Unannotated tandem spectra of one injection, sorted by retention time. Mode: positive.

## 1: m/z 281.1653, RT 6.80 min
strong (>30%): 149.023 150.026 151.028
medium (5-30%): 206.088 207.091 281.164
weak (<5%): 121.029 122.032 123.033 205.087

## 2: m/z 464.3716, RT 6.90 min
strong (>30%): 74.098 464.378
weak (<5%): 88.112 149.022 223.062 341.010 341.072 343.015 358.955 377.224 382.406 391.277 420.930 429.265 431.087 447.124 447.146 447.328

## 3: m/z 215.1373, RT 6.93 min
strong (>30%): 113.951 154.977
medium (5-30%): 69.962 71.943 89.036 98.973 123.080 131.081 131.961 154.930 156.005 169.086 173.129 174.008 180.073 197.156
weak (<5%): 155.082 173.992

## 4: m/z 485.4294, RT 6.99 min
strong (>30%): 485.433
medium (5-30%): 59.062 228.233 284.267 468.445
weak (<5%): 200.206 229.231 283.255 283.271 301.149

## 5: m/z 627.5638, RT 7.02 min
strong (>30%): 627.564
medium (5-30%): 59.063 328.253 365.106 413.275 515.200 515.223 571.264 610.510
weak (<5%): 277.225 293.090 295.229 310.257 445.264 459.165 461.947 567.241 571.294

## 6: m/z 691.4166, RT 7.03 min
strong (>30%): 413.267 691.418
medium (5-30%): 301.141

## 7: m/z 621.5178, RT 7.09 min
strong (>30%): 621.517
medium (5-30%): 59.063 264.268 535.526 538.267 553.552
weak (<5%): 252.270 265.271 282.278 534.524 604.463

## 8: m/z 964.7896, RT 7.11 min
strong (>30%): 574.517 964.794
medium (5-30%): 413.266

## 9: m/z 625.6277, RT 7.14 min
strong (>30%): 534.516 625.621
medium (5-30%): 74.099 264.271 282.276 516.522 534.535 534.547 552.520 552.551

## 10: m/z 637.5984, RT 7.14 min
strong (>30%): 86.071 536.537 637.603
medium (5-30%): 518.518

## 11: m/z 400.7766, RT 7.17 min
strong (>30%): 309.212 400.780
medium (5-30%): 57.072 309.186 383.367
weak (<5%): 341.107

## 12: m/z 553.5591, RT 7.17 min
strong (>30%): 264.270 265.273 535.529
medium (5-30%): 283.284 517.514
weak (<5%): 252.269 253.272 282.280 505.519

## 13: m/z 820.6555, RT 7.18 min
strong (>30%): 762.602
medium (5-30%): 184.073 820.655

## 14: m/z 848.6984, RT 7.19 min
strong (>30%): 763.607 848.687
medium (5-30%): 184.076 492.356 578.252 762.575 762.632 784.576
weak (<5%): 86.098 185.081 269.984 492.317 549.282 578.273 762.601 786.587

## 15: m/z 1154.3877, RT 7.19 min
strong (>30%): 762.594 784.578
medium (5-30%): 184.074 725.516 763.594 785.582
weak (<5%): 601.521 786.596

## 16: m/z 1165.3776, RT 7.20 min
strong (>30%): 784.578 1165.378
medium (5-30%): 725.507
weak (<5%): 579.530 601.514 785.563 785.597

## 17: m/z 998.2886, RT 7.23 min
strong (>30%): 998.290
medium (5-30%): 355.069 371.100 429.087 445.117 579.534 720.562 963.250
weak (<5%): 266.994 281.053 297.090 341.018 503.111 519.136 519.157 593.169 667.177 963.287

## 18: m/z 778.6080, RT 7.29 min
strong (>30%): 579.532 778.603
medium (5-30%): 720.554
weak (<5%): 59.062

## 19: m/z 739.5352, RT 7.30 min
strong (>30%): 739.537
medium (5-30%): 579.530 680.500
weak (<5%): 253.265 413.269 475.300 543.164 556.505 568.228 580.522 581.208 581.542 586.208 586.229 599.189 629.262 715.437 737.182

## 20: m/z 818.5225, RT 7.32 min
strong (>30%): 758.497 818.522
medium (5-30%): 715.456
weak (<5%): 445.203 488.245

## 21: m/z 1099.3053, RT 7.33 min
strong (>30%): 579.540 1099.307
medium (5-30%): 580.535 586.214 720.549 720.596 742.551 785.599 1038.353 1039.397 1039.447 1069.443 1069.476 1069.926
weak (<5%): 184.076 720.516

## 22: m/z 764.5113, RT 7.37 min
strong (>30%): 579.533
medium (5-30%): 184.073 764.513
weak (<5%): 185.076

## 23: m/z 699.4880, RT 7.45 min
strong (>30%): 699.493
medium (5-30%): 579.535 601.519
weak (<5%): 682.486 697.266

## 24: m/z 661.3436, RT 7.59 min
strong (>30%): 301.144 607.360

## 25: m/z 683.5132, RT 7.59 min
strong (>30%): 666.463
medium (5-30%): 497.272 498.276 553.333 554.338 609.397 610.399
weak (<5%): 496.268 665.468

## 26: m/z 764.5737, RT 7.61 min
strong (>30%): 764.573
medium (5-30%): 102.129 579.534 663.456
weak (<5%): 184.073 495.263 551.331 607.393

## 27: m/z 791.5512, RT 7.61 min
strong (>30%): 129.102 791.546
medium (5-30%): 87.057 685.431
weak (<5%): 128.122 184.072 731.422 731.436 731.463 738.366

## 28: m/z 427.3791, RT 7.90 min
strong (>30%): 185.119 315.257
medium (5-30%): 105.028 139.113 149.021 262.978 297.241 301.140 305.035 323.034 339.042 341.145 366.963 383.181 410.401
weak (<5%): 97.100 203.128

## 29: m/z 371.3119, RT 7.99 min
strong (>30%): 59.064 129.054 268.975 371.314
medium (5-30%): 71.092 101.056 105.031 111.041 147.066 166.950 241.183 251.015 259.193 269.004 311.118 311.219 354.380
weak (<5%): 89.121

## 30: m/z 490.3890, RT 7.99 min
strong (>30%): 490.394
medium (5-30%): 100.112 430.243
weak (<5%): 310.874 473.301

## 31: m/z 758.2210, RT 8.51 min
strong (>30%): 758.223
medium (5-30%): 281.051 341.019 429.089 503.107
weak (<5%): 147.065 207.032 221.084 266.997 295.102 326.967 355.070 415.037 741.202

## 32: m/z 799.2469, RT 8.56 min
strong (>30%): 799.248
medium (5-30%): 59.062 391.283 392.288
weak (<5%): 149.020 149.027 279.150 409.317 658.790 694.838 695.009 737.448 738.811 739.103 739.446 739.472 755.084 764.656

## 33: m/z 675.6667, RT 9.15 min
strong (>30%): 640.629
medium (5-30%): 360.353 675.666
weak (<5%): 658.639

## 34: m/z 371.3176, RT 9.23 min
strong (>30%): 59.063 129.054 147.063 268.980 371.322
medium (5-30%): 88.116 101.061 111.042 166.948 166.957 241.184 259.190 339.176 354.227 355.066 355.087 355.211 356.232

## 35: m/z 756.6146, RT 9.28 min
strong (>30%): 756.607
medium (5-30%): 337.242 696.586
weak (<5%): 397.295 416.311 483.370 633.546 636.530 715.466

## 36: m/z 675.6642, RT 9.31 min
strong (>30%): 640.628
medium (5-30%): 360.351 675.662
weak (<5%): 658.637

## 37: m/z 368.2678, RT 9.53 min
strong (>30%): 88.113 89.116 368.264
medium (5-30%): 90.118 199.966 323.312
weak (<5%): 102.127 247.891 261.951 307.950 351.239 351.272 351.340

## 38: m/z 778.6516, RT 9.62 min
strong (>30%): 743.621 778.658
medium (5-30%): 221.047 473.329 725.609 761.630
weak (<5%): 193.016 209.011 237.042 461.288 489.322 491.342 713.573 731.588 760.655

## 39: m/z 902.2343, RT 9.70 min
strong (>30%): 902.239
medium (5-30%): 596.774 597.778 613.892
weak (<5%): 598.782 612.888 842.446

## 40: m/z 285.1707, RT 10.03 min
strong (>30%): 285.168
medium (5-30%): 155.031 165.003 181.015 201.127 226.997 229.103
weak (<5%): 88.115 116.952 173.035 183.950 224.972 225.003 241.071 250.178 267.165 267.198 268.124

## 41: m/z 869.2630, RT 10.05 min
strong (>30%): 564.800 869.261
medium (5-30%): 565.808 612.884 613.889
weak (<5%): 563.795 566.818 597.877 611.881 614.894 809.505

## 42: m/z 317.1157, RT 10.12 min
strong (>30%): 317.115
medium (5-30%): 256.965
weak (<5%): 88.116 98.976 128.953 198.044 214.951 215.980 256.938 257.928 258.244 274.977 275.921 282.249 298.898 299.165 300.136 300.296

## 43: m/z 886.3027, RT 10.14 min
strong (>30%): 581.836 886.297
medium (5-30%): 613.893
weak (<5%): 580.832 582.840 612.884 614.895

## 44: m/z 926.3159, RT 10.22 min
strong (>30%): 926.319
weak (<5%): 59.062 467.378 579.508 579.531 783.611 866.006 866.424 866.544 866.575 866.598

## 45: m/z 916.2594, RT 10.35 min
strong (>30%): 611.879 612.886 613.892
medium (5-30%): 610.874
weak (<5%): 614.894 916.250

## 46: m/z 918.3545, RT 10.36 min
strong (>30%): 613.891 918.351
medium (5-30%): 612.886 614.899
weak (<5%): 611.935 615.896 915.419

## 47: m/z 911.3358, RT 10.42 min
strong (>30%): 606.846 607.853 608.860 609.866 610.871 611.877
medium (5-30%): 605.838 612.884 613.894
weak (<5%): 908.407

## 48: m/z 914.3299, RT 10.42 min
strong (>30%): 609.865 610.872 611.878 612.884 914.324
medium (5-30%): 608.861 613.891
weak (<5%): 614.893 911.403

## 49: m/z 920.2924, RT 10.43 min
strong (>30%): 613.890 614.893 615.896
medium (5-30%): 616.902
weak (<5%): 612.883 917.413

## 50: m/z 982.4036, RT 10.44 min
strong (>30%): 922.298 923.313 924.307
medium (5-30%): 88.113 924.363
weak (<5%): 634.864

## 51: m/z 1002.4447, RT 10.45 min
strong (>30%): 920.291 1002.439
medium (5-30%): 102.128
weak (<5%): 103.085 103.131 613.886 917.235 917.262 917.288 921.318 921.583 958.284 999.171

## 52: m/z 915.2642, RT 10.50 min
strong (>30%): 610.872 611.879 612.885
medium (5-30%): 609.867 613.890
weak (<5%): 614.892 912.413

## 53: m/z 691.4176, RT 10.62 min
strong (>30%): 301.141 413.267 691.414

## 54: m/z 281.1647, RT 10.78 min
strong (>30%): 149.023 150.026 151.028
medium (5-30%): 206.089 207.091 281.165
weak (<5%): 121.029 122.032 123.031 205.085

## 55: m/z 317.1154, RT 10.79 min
strong (>30%): 317.114
medium (5-30%): 256.961
weak (<5%): 80.951 88.112 98.978 196.978 213.009 214.959 257.036 257.252 299.169

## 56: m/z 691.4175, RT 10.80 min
strong (>30%): 301.141 413.266 691.416

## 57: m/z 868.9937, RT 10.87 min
strong (>30%): 579.534 580.537 581.539
weak (<5%): 253.253 254.256 866.052

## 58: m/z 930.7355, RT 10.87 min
strong (>30%): 872.776 930.732
medium (5-30%): 871.772
weak (<5%): 579.533 580.537 581.541

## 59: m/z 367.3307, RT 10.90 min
strong (>30%): 88.114 89.117
weak (<5%): 322.314

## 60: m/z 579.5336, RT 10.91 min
strong (>30%): 301.142 579.536

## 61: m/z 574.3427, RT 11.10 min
strong (>30%): 149.023 205.086 279.159
weak (<5%): 296.188 574.341

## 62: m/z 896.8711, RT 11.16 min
strong (>30%): 580.540 581.542 608.570 609.574
medium (5-30%): 579.535 607.566

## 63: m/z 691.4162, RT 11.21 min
strong (>30%): 301.141 413.267 691.417

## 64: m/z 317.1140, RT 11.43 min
strong (>30%): 317.116
medium (5-30%): 256.964
weak (<5%): 88.111 98.976 128.958 150.024 210.993 214.949 256.878 256.993 257.016 257.070 258.253 258.939 259.107 298.891 299.164 300.215

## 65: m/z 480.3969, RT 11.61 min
strong (>30%): 88.113 480.394
medium (5-30%): 89.116 167.993 462.249
weak (<5%): 90.118

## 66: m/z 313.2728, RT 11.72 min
strong (>30%): 91.055 149.022
medium (5-30%): 205.086 239.071 269.032 296.197 313.275
weak (<5%): 65.039 105.028 121.028 187.032 226.992 253.215 271.938 281.241

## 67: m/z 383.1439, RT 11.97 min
strong (>30%): 301.141
medium (5-30%): 383.146

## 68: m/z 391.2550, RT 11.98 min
strong (>30%): 149.023
medium (5-30%): 167.033 279.159
weak (<5%): 71.087 113.132 261.149

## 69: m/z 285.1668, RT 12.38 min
strong (>30%): 285.168
medium (5-30%): 155.031 181.016 226.995 229.106
weak (<5%): 138.970 142.086 165.004 173.043 183.948 183.976 199.027 201.121 224.975 225.008 225.052 241.069 266.988

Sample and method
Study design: Plasma from patients in an intensive weight management clinic was profiled by untargeted metabolomics. Patients differed in glycemic status (normoglycemic, pre-diabetic, diabetic) and in the presence of neuropathy. The design supports comparing these groups.
This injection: material: lipid standards; method: reversed-phase LC-MS QTOF positive mode; run type: standard
Dataset: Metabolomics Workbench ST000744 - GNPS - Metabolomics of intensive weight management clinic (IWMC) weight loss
